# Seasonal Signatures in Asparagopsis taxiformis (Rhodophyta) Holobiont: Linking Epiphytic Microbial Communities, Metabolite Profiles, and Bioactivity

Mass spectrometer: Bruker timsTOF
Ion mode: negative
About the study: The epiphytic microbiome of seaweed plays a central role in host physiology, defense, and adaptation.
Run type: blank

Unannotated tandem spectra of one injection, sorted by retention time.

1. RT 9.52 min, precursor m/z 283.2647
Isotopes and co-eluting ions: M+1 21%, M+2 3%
BEGIN PEAKS
mz[283.2646] = 1000
END PEAKS

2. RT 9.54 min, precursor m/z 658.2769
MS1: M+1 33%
BEGIN PEAKS
mz[593.3145] = 1000,
mz[285.2742] = 678
END PEAKS

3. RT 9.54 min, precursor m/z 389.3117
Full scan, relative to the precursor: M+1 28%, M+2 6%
BEGIN PEAKS
mz[329.2818] = 1000,
mz[329.2935] = 567
END PEAKS

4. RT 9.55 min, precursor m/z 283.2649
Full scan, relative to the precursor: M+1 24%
BEGIN PEAKS
mz[283.2639] = 1000,
mz[239.1141] = 205
END PEAKS

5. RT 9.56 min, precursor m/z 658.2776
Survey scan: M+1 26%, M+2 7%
BEGIN PEAKS
mz[284.2590] = 1000,
mz[611.3271] = 902
END PEAKS

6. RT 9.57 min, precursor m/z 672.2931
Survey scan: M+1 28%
BEGIN PEAKS
mz[284.2610] = 1000,
mz[448.2478] = 649,
mz[285.2631] = 623
END PEAKS

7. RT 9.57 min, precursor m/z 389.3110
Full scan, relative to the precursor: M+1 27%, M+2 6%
BEGIN PEAKS
mz[329.2888] = 1000
END PEAKS

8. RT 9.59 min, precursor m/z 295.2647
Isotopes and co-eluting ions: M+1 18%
BEGIN PEAKS
mz[295.2640] = 1000
END PEAKS

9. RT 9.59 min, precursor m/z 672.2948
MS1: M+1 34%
BEGIN PEAKS
mz[284.2608] = 1000,
mz[488.2535] = 392,
mz[282.2841] = 384
END PEAKS

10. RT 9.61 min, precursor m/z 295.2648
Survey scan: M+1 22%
BEGIN PEAKS
mz[295.2655] = 1000
END PEAKS

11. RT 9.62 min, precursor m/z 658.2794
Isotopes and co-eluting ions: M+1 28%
BEGIN PEAKS
mz[611.3283] = 1000
END PEAKS

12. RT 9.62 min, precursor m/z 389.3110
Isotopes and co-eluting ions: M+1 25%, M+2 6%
BEGIN PEAKS
mz[329.2885] = 1000
END PEAKS

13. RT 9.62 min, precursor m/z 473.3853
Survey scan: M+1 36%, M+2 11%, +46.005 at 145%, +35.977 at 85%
BEGIN PEAKS
mz[473.3862] = 1000,
mz[219.0910] = 161
END PEAKS

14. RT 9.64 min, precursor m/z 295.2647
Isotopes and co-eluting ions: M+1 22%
BEGIN PEAKS
mz[295.2661] = 1000
END PEAKS

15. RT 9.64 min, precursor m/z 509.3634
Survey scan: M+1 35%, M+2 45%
BEGIN PEAKS
mz[364.1871] = 1000
END PEAKS

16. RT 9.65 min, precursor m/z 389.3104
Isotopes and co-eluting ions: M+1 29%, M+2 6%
BEGIN PEAKS
mz[295.2663] = 1000,
mz[330.2918] = 569
END PEAKS

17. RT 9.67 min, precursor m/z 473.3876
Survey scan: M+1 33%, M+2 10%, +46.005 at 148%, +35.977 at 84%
BEGIN PEAKS
mz[473.3831] = 1000,
mz[457.3524] = 200,
mz[219.0895] = 159,
mz[306.4517] = 138
END PEAKS

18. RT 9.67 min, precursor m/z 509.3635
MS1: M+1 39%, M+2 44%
BEGIN PEAKS
mz[509.2623] = 1000
END PEAKS

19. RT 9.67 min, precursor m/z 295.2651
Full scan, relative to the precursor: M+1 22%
BEGIN PEAKS
mz[295.2656] = 1000
END PEAKS

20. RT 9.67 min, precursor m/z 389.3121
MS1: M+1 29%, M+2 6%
BEGIN PEAKS
mz[329.2867] = 1000,
mz[295.2797] = 517
END PEAKS

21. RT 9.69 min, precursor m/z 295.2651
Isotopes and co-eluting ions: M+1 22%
BEGIN PEAKS
mz[295.2647] = 1000,
mz[221.0678] = 44
END PEAKS

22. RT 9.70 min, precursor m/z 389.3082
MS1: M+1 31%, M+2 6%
BEGIN PEAKS
mz[329.2901] = 1000
END PEAKS

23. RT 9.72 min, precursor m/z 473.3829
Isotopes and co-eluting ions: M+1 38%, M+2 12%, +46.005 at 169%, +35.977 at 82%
BEGIN PEAKS
mz[473.3860] = 1000,
mz[457.3488] = 175,
mz[388.2840] = 163
END PEAKS

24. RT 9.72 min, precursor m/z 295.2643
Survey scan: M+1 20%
BEGIN PEAKS
mz[295.2643] = 1000
END PEAKS

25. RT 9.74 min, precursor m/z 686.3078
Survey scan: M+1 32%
BEGIN PEAKS
mz[312.2936] = 1000,
mz[641.5729] = 1000,
mz[642.5777] = 558,
mz[126.9024] = 394
END PEAKS

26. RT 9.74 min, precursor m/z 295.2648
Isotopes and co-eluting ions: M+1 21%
BEGIN PEAKS
mz[295.2650] = 1000
END PEAKS

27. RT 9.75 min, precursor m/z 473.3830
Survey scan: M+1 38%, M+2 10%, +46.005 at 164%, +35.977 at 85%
BEGIN PEAKS
mz[473.3863] = 1000,
mz[458.3492] = 108,
mz[219.0878] = 96
END PEAKS

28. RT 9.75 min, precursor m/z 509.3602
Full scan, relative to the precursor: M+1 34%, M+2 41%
BEGIN PEAKS
mz[126.9065] = 1000
END PEAKS

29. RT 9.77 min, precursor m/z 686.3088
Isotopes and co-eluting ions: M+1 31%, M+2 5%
BEGIN PEAKS
mz[641.5764] = 1000,
mz[312.2907] = 801
END PEAKS

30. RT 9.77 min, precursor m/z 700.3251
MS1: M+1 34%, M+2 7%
BEGIN PEAKS
mz[312.2917] = 1000,
mz[641.5704] = 751,
mz[642.5750] = 293,
mz[496.2770] = 227,
mz[476.2750] = 222,
mz[313.2946] = 219,
mz[516.2859] = 144,
mz[540.2684] = 132,
mz[393.2742] = 107,
mz[436.2646] = 93,
mz[497.2856] = 90
END PEAKS
